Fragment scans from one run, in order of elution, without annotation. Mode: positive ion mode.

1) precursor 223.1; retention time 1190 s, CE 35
207.1	999
209.1	111
205.2	22

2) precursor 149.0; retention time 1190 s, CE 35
133.0	999
121.1	38
131.0	31

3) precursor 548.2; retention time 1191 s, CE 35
395.1	999
513.0	441
377.1	242
530.8	226
282.8	170
495.1	92
396.2	78
530.1	62
514.1	38
477.1	31
494.5	29
529.2	23
378.3	23

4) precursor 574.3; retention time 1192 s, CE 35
377.0	999
394.9	817
359.0	236
231.2	197
556.7	189
376.4	119
410.8	83
392.9	73
538.7	57
555.8	46
341.0	45
315.0	25
213.1	21

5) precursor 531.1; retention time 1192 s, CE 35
395.1	999
513.1	774
503.3	330
512.5	288
377.1	203
502.3	194
521.7	156
282.9	118
494.8	101
485.3	83
499.3	75
522.6	54
487.5	46
486.7	40
513.7	40
495.4	37
509.9	36
514.9	32
504.8	30
231.2	28
164.5	27
415.3	25

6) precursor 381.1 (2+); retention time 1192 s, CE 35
372.0	999
367.2	159
366.6	106
320.3	42
358.0	31
372.8	28
319.6	20

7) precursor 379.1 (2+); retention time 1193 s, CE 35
370.1	999
365.1	204
318.3	44
370.8	27

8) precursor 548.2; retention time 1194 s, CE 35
395.0	999
513.1	339
377.1	270
530.8	218
282.8	149
396.2	108
495.1	88
512.4	86
530.1	59
514.2	52
477.0	32
378.3	28
282.1	24

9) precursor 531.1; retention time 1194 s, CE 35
395.1	999
513.1	941
512.4	406
503.1	283
377.1	240
282.9	197
495.2	150
502.2	71
522.2	67
412.5	56
494.4	56
490.0	50
487.2	39
485.0	38
521.4	36
385.3	35
231.1	25
514.0	25
445.5	22
515.6	21

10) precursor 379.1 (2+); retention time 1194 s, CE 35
370.1	999
365.1	135
318.2	38

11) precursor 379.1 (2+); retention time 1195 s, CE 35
372.2	999
371.6	762
367.2	254
366.5	157
175.1	80
319.7	56
320.3	49
147.1	42
358.1	40
306.0	37
221.2	31
335.2	28
367.8	27
311.1	24
353.3	21

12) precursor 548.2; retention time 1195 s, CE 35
396.2	999
514.2	536
395.2	425
531.6	411
378.2	235
283.9	109
496.0	105
377.1	85
282.9	75
512.9	54
513.5	36
232.2	30
478.3	23
530.4	20

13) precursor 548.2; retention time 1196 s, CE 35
395.1	999
513.1	320
377.1	253
530.8	219
282.8	144
512.5	125
495.0	96
396.2	88
530.1	62
477.0	40
514.1	30
282.0	25
529.1	22
378.2	20
494.3	20

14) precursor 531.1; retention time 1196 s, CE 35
395.1	999
513.1	753
512.4	286
503.3	182
377.1	163
495.2	127
282.9	126
485.2	107
521.8	72
502.4	66
517.3	43
477.5	42
522.7	40
368.9	36
513.9	34
408.2	31
472.7	31
510.5	31
265.2	29
498.6	27
392.1	26
407.3	26

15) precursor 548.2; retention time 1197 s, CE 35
396.2	999
514.0	416
395.2	351
531.8	285
378.2	220
496.1	156
283.8	140
282.7	105
513.4	89
377.1	81
531.1	77
478.0	49

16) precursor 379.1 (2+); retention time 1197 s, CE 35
370.1	999
365.2	403
318.2	92
174.2	57
356.0	48
370.7	34
319.1	31
146.1	29
361.0	27
304.2	26
520.1	23
220.1	23
635.1	20

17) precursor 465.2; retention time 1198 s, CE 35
447.3	999

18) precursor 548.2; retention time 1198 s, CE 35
395.1	999
513.1	343
377.1	276
530.9	233
282.9	142
396.1	116
512.4	90
495.0	90
530.1	67
514.2	52
282.1	35
378.2	28
477.1	24
529.0	23

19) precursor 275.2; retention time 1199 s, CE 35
187.1	999
131.1	721
229.3	692
87.1	628
113.2	522
133.0	470
115.2	189
169.1	179
257.2	80
215.2	70
197.3	43
158.9	34

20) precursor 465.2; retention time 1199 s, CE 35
447.2	999

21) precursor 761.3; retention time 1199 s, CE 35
743.2	999
639.2	759
742.3	385
621.3	324
638.2	205
725.3	147
483.2	100
724.6	92
620.3	81
715.3	79
611.2	72
475.2	61
595.3	51
714.2	44
593.2	43
523.2	41
697.4	26
594.2	26
457.4	23
501.3	22
263.2	21
610.4	20

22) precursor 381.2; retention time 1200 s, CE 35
367.0	999
371.9	550
320.0	199
175.0	187
358.0	135
367.7	102
147.1	95
306.3	57
311.0	54
335.1	51
363.1	50
353.3	46
336.0	40
372.7	39
203.1	39
344.4	30
349.1	29
343.8	27
221.1	25
193.1	24
338.2	22
320.9	21

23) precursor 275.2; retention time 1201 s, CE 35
187.1	999
87.1	894
131.1	739
229.3	709
113.1	628
133.2	567
188.2	165
169.1	157
228.2	137
230.3	128
132.2	112
215.0	83
173.1	68
197.2	49
83.0	48
112.1	48
134.2	42
88.2	35
130.2	35
114.1	29
196.4	23

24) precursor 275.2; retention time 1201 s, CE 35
188.2	999
230.3	856
113.1	555
87.1	518
132.2	450
131.1	447
133.2	413
187.1	351
134.2	331
88.1	318
114.1	279
170.2	168
229.3	112
216.2	111
235.0	56
186.5	56
252.8	55
174.2	51
270.2	50
169.0	30
258.1	30
83.1	29

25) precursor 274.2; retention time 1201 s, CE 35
186.2	999
228.3	848
187.2	647
86.1	557
112.0	534
130.1	511
87.2	507
131.1	459
133.2	375
132.1	348
113.1	303
227.2	290
169.2	145
168.1	103
214.1	102
196.2	79
256.1	50
83.1	45
173.3	38
158.3	32
215.1	31
197.2	30

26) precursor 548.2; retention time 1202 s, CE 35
395.1	999
513.1	349
377.1	222
530.8	198
275.3	180
282.9	130
274.3	99
273.3	97
495.2	75
512.2	55
529.9	48
282.2	33
477.1	29
494.4	27

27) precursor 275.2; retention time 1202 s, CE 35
187.2	999
131.1	709
229.3	674
87.2	636
113.1	633
133.2	512
169.2	194
215.2	92
132.3	89
230.4	80
188.1	80
228.3	78
186.1	62
112.0	59
173.1	55
86.1	47
159.0	37
114.1	36
88.2	34
83.2	25
197.1	23
134.1	22

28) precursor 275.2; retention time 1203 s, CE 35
188.1	999
230.3	683
87.1	479
131.1	448
187.1	392
133.2	358
113.2	335
132.1	323
88.2	309
114.1	305
134.2	204
170.2	157
229.5	143
169.1	75
216.3	72
174.3	52
160.1	29
235.1	26
83.2	23

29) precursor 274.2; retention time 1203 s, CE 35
186.1	999
187.2	919
228.4	876
86.1	585
130.1	585
112.1	546
227.2	500
131.2	486
87.2	464
132.2	457
113.2	402
133.1	355
169.1	163
168.2	120
196.2	118
83.1	93
214.1	74
172.0	60
215.1	43
197.1	24

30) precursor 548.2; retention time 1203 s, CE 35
275.3	999
395.0	968
273.3	544
274.2	511
513.0	341
377.1	238
530.6	223
282.9	142
495.0	88
276.4	58
512.3	34
477.0	33
282.0	27
529.5	24

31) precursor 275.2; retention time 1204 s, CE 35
187.0	999
131.0	659
229.4	620
87.1	614
133.1	521
113.1	507
169.2	126
132.1	113
188.2	104
230.3	94
228.3	88
215.2	68
168.6	64
112.1	52
88.2	51
83.0	38
173.1	32
170.3	31
86.1	27
114.1	26
159.1	26
197.3	25

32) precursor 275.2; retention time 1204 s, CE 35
188.1	999
230.3	860
87.1	725
131.0	559
132.2	495
133.2	490
187.2	459
113.1	459
134.1	396
114.1	389
88.1	358
170.1	227
229.6	160
215.9	117
169.0	78
235.1	54
174.1	39
198.1	34
83.0	32
197.0	31
159.1	31

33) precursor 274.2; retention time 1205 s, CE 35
187.1	999
186.1	958
228.3	903
130.1	676
132.1	598
86.1	559
112.1	482
87.0	470
133.2	453
131.1	425
113.1	380
227.3	319
169.1	190
167.9	144
214.2	82
172.2	63
83.1	54
196.0	46
215.1	41
173.2	26
156.1	20

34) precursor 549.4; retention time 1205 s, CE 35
275.3	999
274.5	138
276.3	36
396.1	22

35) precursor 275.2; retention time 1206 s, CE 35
187.2	999
87.2	826
131.2	754
229.2	717
113.2	699
133.2	665
169.0	196
228.4	120
215.1	116
132.3	115
186.1	113
130.1	103
230.2	101
188.3	98
86.2	95
173.1	91
134.2	56
83.1	54
196.9	49
88.2	48
114.1	43
257.2	36

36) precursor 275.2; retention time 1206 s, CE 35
188.1	999
230.3	946
87.1	532
131.0	511
113.1	459
187.1	403
132.1	398
133.1	370
114.1	347
134.2	292
88.1	283
170.2	248
169.2	83
215.2	81
216.1	79
229.3	66
198.1	43
84.1	26
174.3	25
83.0	25
86.4	24

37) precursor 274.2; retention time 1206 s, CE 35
187.1	999
186.1	994
228.3	988
130.1	762
112.1	735
113.2	633
132.2	590
86.1	583
131.0	547
227.3	545
87.1	536
133.2	460
168.1	254
169.2	160
215.2	134
214.1	91
196.1	85
83.2	62
172.3	59
173.3	49
159.1	30
157.9	22

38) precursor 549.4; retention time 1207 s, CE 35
275.3	999
274.6	147
396.2	44
276.4	34

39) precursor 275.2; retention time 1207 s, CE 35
187.2	999
87.2	891
113.1	788
229.2	779
131.0	749
133.2	609
186.6	183
132.1	165
169.0	128
230.3	117
215.2	110
188.2	100
112.1	81
86.1	80
228.2	80
173.2	70
134.3	67
88.1	66
114.2	41
130.3	37
197.1	30
216.2	22

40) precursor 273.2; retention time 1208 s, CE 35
186.2	999
227.3	683
112.1	664
132.0	654
86.0	645
130.1	620
168.1	153
214.2	114
83.1	35
196.1	33
158.0	31
172.4	31
255.1	26

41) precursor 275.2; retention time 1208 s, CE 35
230.2	999
188.2	875
87.1	699
131.1	509
113.1	499
133.1	488
187.2	459
132.1	401
134.2	387
114.1	372
88.2	319
170.1	159
216.2	101
229.3	94
198.1	61
215.2	58
235.0	40
169.0	38
174.3	36
173.3	33
83.1	28
258.5	24

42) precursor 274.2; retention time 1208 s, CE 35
228.3	999
186.2	862
187.2	743
86.1	716
130.1	559
112.0	520
87.2	517
131.1	482
132.2	429
133.2	409
227.3	346
113.1	345
169.2	172
168.2	141
214.0	93
215.1	90
196.2	61
172.2	58
173.2	40
83.0	39
255.4	21
158.1	21

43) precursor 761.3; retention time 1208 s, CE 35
743.2	999
639.2	709
742.2	423
621.2	366
638.4	314
725.3	182
620.4	136
483.3	113
611.3	94
715.4	90
475.4	84
714.5	68
724.2	64
593.3	62
595.1	56
637.7	54
457.3	39
474.5	33
610.4	33
523.4	32
501.3	28
482.4	28

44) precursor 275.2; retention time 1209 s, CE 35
187.0	999
131.1	815
87.2	696
229.3	685
133.1	582
113.1	576
169.2	226
228.2	138
230.1	114
188.3	103
132.0	73
215.1	69
197.1	51
173.2	49
88.2	43
114.1	39
111.9	38
134.1	29
86.2	24
82.9	23

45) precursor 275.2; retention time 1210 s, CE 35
188.1	999
230.2	823
87.1	630
131.1	575
133.2	519
113.1	447
132.1	418
88.2	402
187.1	393
134.2	343
114.1	325
170.1	159
229.4	93
198.0	80
215.2	72
235.0	65
169.0	64
258.3	64
83.0	46
216.2	43
266.7	30
84.0	23

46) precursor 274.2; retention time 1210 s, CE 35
187.2	999
228.3	936
186.1	801
86.0	666
130.1	536
112.1	492
87.1	482
131.1	470
132.2	444
133.1	430
113.1	409
227.2	330
168.1	160
169.2	142
196.0	107
197.1	84
83.0	78
215.2	74
214.0	68
256.1	59
173.2	48
105.0	30

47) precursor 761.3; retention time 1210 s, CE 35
743.3	999
639.2	898
742.4	666
621.3	517
638.4	397
725.3	199
483.1	150
620.2	131
715.3	118
475.2	118
611.3	108
593.3	82
595.3	65
724.3	64
457.2	55
610.6	54
714.2	53
637.5	50
523.2	46
501.1	41
482.2	40
577.2	37

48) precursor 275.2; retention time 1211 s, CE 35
187.1	999
229.3	643
131.1	577
113.2	568
87.2	565
133.1	564
228.2	183
169.2	171
86.6	132
188.1	107
132.3	106
130.3	98
215.3	55
134.2	54
114.1	50
88.1	47
168.4	41
230.1	39
112.2	38
197.0	35
83.0	31
257.2	30

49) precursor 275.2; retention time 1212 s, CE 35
188.2	999
230.2	950
87.1	535
131.0	508
132.1	473
113.1	432
187.1	418
133.2	412
134.2	333
88.1	312
114.2	303
170.2	140
229.5	119
215.2	112
216.2	110
169.1	96
258.1	91
235.0	88
198.2	46
174.2	42
83.0	23
232.1	21

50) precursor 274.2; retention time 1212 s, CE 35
186.1	999
228.3	950
187.1	767
86.1	765
130.1	759
112.2	619
131.1	574
133.1	558
132.1	530
87.1	508
113.1	354
227.2	311
196.1	307
169.0	191
168.1	146
256.1	114
214.1	74
215.2	56
233.0	52
83.1	45
197.1	44
211.2	32

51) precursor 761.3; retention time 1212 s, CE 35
743.2	999
639.1	779
742.2	412
621.2	312
638.2	206
725.4	146
620.4	127
483.2	106
611.3	101
715.3	77
475.2	67
724.2	56
595.3	56
593.3	55
714.3	46
457.3	44
610.4	35
523.2	35
697.1	33
592.6	32
501.3	28
594.3	27

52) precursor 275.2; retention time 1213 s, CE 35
187.2	999
87.1	698
229.2	652
133.2	629
113.2	597
131.1	583
169.1	163
215.1	128
130.4	116
230.3	114
186.2	110
132.0	106
228.1	104
188.2	88
88.0	65
112.5	64
83.1	52
86.0	50
233.2	36
114.2	35
173.3	33
134.2	31

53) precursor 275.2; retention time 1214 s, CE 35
188.1	999
230.2	953
87.1	633
131.1	480
133.1	465
187.1	439
132.1	430
114.1	419
113.0	405
88.1	398
235.0	298
134.2	297
216.0	168
170.2	161
258.2	149
169.4	110
215.2	84
198.0	63
267.2	57
248.2	47
226.0	46
83.1	43

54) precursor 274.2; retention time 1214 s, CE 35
186.1	999
187.2	799
228.2	779
132.1	558
86.1	553
130.2	538
112.2	510
113.2	494
133.2	493
87.2	466
196.1	393
131.2	356
227.3	313
169.2	166
256.0	165
233.0	157
168.1	150
215.2	117
229.2	93
172.3	80
158.2	76
211.0	68

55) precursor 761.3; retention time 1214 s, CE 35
743.2	999
639.1	616
742.2	382
621.3	355
638.2	213
725.3	175
620.4	117
483.2	106
715.3	91
611.2	82
595.3	74
593.1	72
475.4	63
724.4	58
457.3	42
714.5	41
474.8	39
482.3	36
263.2	35
697.2	28
523.3	24
501.2	24

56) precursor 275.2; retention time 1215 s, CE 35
187.1	999
87.2	743
229.3	669
131.2	654
113.1	617
133.1	523
169.1	247
188.1	143
228.3	132
86.6	128
257.2	127
130.5	118
230.2	111
132.3	104
186.2	103
256.3	75
215.1	65
83.1	62
112.0	61
173.3	58
196.2	58
197.3	57

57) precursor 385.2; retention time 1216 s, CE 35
341.2	999
323.2	134
340.4	124

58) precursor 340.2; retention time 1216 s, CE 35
161.0	999
248.9	952
322.6	720
143.1	206
321.7	75
231.1	71
125.1	60
281.2	53
280.3	42
324.1	26
325.1	24

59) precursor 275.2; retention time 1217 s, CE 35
188.2	999
230.2	919
235.0	846
131.0	632
87.1	615
113.1	562
187.2	553
132.1	458
258.1	381
114.2	371
133.1	355
134.1	306
88.1	287
266.9	200
259.2	190
215.3	171
169.2	167
229.6	160
170.1	148
186.1	130
213.0	124
255.2	117

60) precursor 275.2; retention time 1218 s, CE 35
187.1	999
87.1	706
131.0	700
133.2	667
229.2	615
113.2	454
169.0	172
132.2	140
188.2	135
196.1	122
257.1	122
228.4	116
233.0	100
230.2	92
86.2	88
234.3	85
235.1	83
215.0	82
265.7	74
256.0	71
258.3	49
112.2	47

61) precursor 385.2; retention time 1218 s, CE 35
341.3	999
323.2	136
340.4	116

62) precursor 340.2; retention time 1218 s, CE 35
161.1	999
322.7	566
249.0	487
143.2	211
281.3	60
321.7	60
125.1	54
280.3	53
324.1	39
325.1	28
231.1	27
320.9	20
210.2	20

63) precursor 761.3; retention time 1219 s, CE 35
743.3	999
639.2	606
621.2	372
742.2	369
638.4	242
725.3	186
715.4	121
620.1	100
611.3	88
483.3	80
724.3	72
475.3	71
595.2	54
593.4	49
482.6	44
523.2	36
732.9	33
714.2	32
594.3	32
401.3	31
501.2	31
577.3	30

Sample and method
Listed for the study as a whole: Physcomitrium patens, blank sample
MS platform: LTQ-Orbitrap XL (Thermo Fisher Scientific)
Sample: strain: Gransden; organism: Physcomitrium patens; treatment: 15N treatment
Data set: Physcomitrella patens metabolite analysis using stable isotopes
